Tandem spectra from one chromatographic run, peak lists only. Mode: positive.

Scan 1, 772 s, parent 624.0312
m/z | Int.
--- | ---
393.969 | 4
475.992 | 3
477.988 | 5
540.004 | 12
558.015 | 4
622.028 | 100

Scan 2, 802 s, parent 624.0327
m/z | Int.
--- | ---
393.970 | 3
475.992 | 3
477.987 | 5
540.005 | 11
558.014 | 4
622.029 | 100

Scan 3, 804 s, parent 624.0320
m/z | Int.
--- | ---
393.970 | 3
455.986 | 3
475.993 | 3
477.988 | 5
540.005 | 12
558.014 | 4
622.029 | 100

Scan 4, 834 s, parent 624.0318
m/z | Int.
--- | ---
393.971 | 3
455.986 | 3
475.993 | 3
477.989 | 5
540.005 | 13
558.015 | 5
622.029 | 100

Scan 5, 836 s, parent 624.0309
m/z | Int.
--- | ---
393.970 | 4
477.988 | 4
540.005 | 12
558.016 | 4
622.029 | 100

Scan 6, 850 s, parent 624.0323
m/z | Int.
--- | ---
331.954 | 3
393.970 | 5
455.984 | 4
475.993 | 4
477.989 | 6
540.005 | 15
558.015 | 5
622.029 | 100
624.031 | 3

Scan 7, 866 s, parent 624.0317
m/z | Int.
--- | ---
393.970 | 3
455.986 | 3
475.991 | 4
477.987 | 5
540.005 | 13
558.014 | 5
622.029 | 100

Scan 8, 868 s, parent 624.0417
m/z | Int.
--- | ---
331.958 | 3
393.975 | 3
415.975 | 3
476.000 | 4
477.995 | 6
540.013 | 14
558.022 | 5
622.038 | 100

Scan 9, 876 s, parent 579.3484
m/z | Int.
--- | ---
111.045 | 8
126.064 | 7
172.084 | 7
173.098 | 7
184.072 | 14
228.090 | 8
256.125 | 9
273.112 | 8
301.137 | 13
407.749 | 9
499.163 | 10
501.461 | 7
533.347 | 8
579.348 | 100

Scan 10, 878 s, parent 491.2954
m/z | Int.
--- | ---
146.912 | 8
187.146 | 8
221.040 | 8
283.183 | 8
305.252 | 8
309.245 | 9
321.134 | 7
327.220 | 16
351.245 | 11
351.286 | 7
368.675 | 7
386.689 | 11
445.386 | 9
491.296 | 100

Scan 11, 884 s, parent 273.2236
m/z | Int.
--- | ---
97.067 | 20
111.082 | 32
119.088 | 17
121.102 | 31
123.080 | 16
157.097 | 17
163.112 | 27
173.100 | 27
201.163 | 22
215.146 | 16
257.197 | 21
258.204 | 33
259.204 | 23
273.224 | 100

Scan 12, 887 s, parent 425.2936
m/z | Int.
--- | ---
95.088 | 11
132.004 | 11
164.965 | 10
171.020 | 10
174.974 | 10
189.011 | 10
215.030 | 10
235.109 | 11
239.061 | 12
255.090 | 12
274.794 | 10
337.281 | 11
371.189 | 10
425.293 | 100

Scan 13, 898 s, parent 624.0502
m/z | Int.
--- | ---
393.981 | 4
413.988 | 3
455.999 | 3
476.007 | 4
478.003 | 5
540.021 | 13
558.031 | 5
622.047 | 100

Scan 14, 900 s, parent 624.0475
m/z | Int.
--- | ---
393.978 | 4
455.996 | 3
476.005 | 4
478.000 | 5
540.018 | 13
558.029 | 4
622.044 | 100
624.049 | 3

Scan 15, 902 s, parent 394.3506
m/z | Int.
--- | ---
134.096 | 16
139.076 | 4
183.070 | 6
184.989 | 3
187.032 | 3
189.007 | 6
193.024 | 4
199.027 | 6
203.022 | 6
216.018 | 3
278.977 | 3
322.260 | 11
323.266 | 4
394.350 | 100

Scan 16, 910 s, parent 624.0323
m/z | Int.
--- | ---
331.954 | 3
393.971 | 5
455.989 | 3
475.993 | 3
477.989 | 6
540.006 | 16
558.016 | 6
622.029 | 100
624.032 | 3

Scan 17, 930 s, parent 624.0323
m/z | Int.
--- | ---
393.970 | 6
415.971 | 4
455.989 | 4
475.993 | 5
477.988 | 9
540.006 | 14
541.007 | 3
558.015 | 6
622.029 | 100
624.032 | 4

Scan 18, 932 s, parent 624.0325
m/z | Int.
--- | ---
393.971 | 4
413.976 | 3
455.986 | 4
475.993 | 4
477.989 | 6
540.006 | 13
558.016 | 4
622.029 | 100
624.032 | 3

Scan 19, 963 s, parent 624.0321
m/z | Int.
--- | ---
393.970 | 3
475.992 | 3
477.988 | 5
540.005 | 13
558.014 | 5
622.029 | 100

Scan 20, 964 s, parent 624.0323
m/z | Int.
--- | ---
393.970 | 3
475.991 | 3
477.988 | 5
540.004 | 11
558.014 | 4
622.029 | 100

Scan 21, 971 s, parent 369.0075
m/z | Int.
--- | ---
124.087 | 66
157.971 | 46
191.910 | 48
212.976 | 45
217.862 | 45
229.918 | 92
244.785 | 56
247.932 | 100
248.854 | 46
271.935 | 46
274.925 | 56
276.991 | 46
311.957 | 66
315.123 | 48

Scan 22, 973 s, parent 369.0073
m/z | Int.
--- | ---
211.976 | 58
222.997 | 56
235.875 | 61
245.937 | 96
258.986 | 70
262.195 | 57
268.929 | 84
271.942 | 74
276.991 | 55
290.985 | 100
298.950 | 56
313.945 | 75
349.960 | 58
353.958 | 62

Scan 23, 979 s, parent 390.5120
m/z | Int.
--- | ---
120.976 | 82
156.896 | 63
167.939 | 53
192.808 | 53
214.988 | 58
247.932 | 100
253.086 | 96
276.987 | 88
289.945 | 57
299.996 | 66
317.999 | 81
318.992 | 54
353.969 | 57
378.931 | 64

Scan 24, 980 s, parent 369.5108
m/z | Int.
--- | ---
100.970 | 51
128.031 | 47
221.859 | 61
229.921 | 48
230.969 | 61
245.937 | 55
247.933 | 60
254.920 | 50
269.932 | 46
270.882 | 48
288.994 | 100
297.991 | 78
313.940 | 45
355.945 | 61

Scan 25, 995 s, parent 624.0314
m/z | Int.
--- | ---
393.970 | 3
475.992 | 3
477.987 | 5
540.004 | 14
558.014 | 4
622.029 | 100

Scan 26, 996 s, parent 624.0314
m/z | Int.
--- | ---
393.969 | 4
475.993 | 3
477.988 | 5
540.005 | 11
558.014 | 4
622.029 | 100

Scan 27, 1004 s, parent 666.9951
m/z | Int.
--- | ---
250.956 | 4
337.804 | 4
413.969 | 6
415.975 | 5
477.986 | 6
514.690 | 6
540.008 | 10
541.012 | 4
558.016 | 5
602.019 | 10
622.024 | 100
623.031 | 22
623.353 | 5
624.034 | 5

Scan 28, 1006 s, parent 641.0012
m/z | Int.
--- | ---
140.076 | 21
308.989 | 14
348.831 | 15
371.780 | 17
436.698 | 14
486.440 | 16
498.411 | 16
524.227 | 15
539.016 | 16
540.000 | 18
563.007 | 18
582.009 | 17
602.017 | 100
603.014 | 21

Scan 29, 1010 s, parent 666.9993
m/z | Int.
--- | ---
352.415 | 3
373.967 | 4
378.238 | 3
384.057 | 3
453.806 | 3
468.747 | 3
477.988 | 6
540.002 | 8
540.656 | 3
582.037 | 4
602.019 | 12
622.025 | 100
623.032 | 16
624.029 | 5

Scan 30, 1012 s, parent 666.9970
m/z | Int.
--- | ---
154.011 | 3
293.711 | 3
333.950 | 4
377.902 | 4
455.982 | 6
477.985 | 10
480.291 | 4
507.276 | 4
540.004 | 7
558.026 | 4
602.018 | 4
620.146 | 4
622.025 | 100
623.028 | 24

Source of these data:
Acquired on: maXis
Study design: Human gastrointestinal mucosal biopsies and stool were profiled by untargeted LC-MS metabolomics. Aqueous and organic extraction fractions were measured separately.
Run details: method: organic extract, maXis; run type: blank
Title: Human dataset
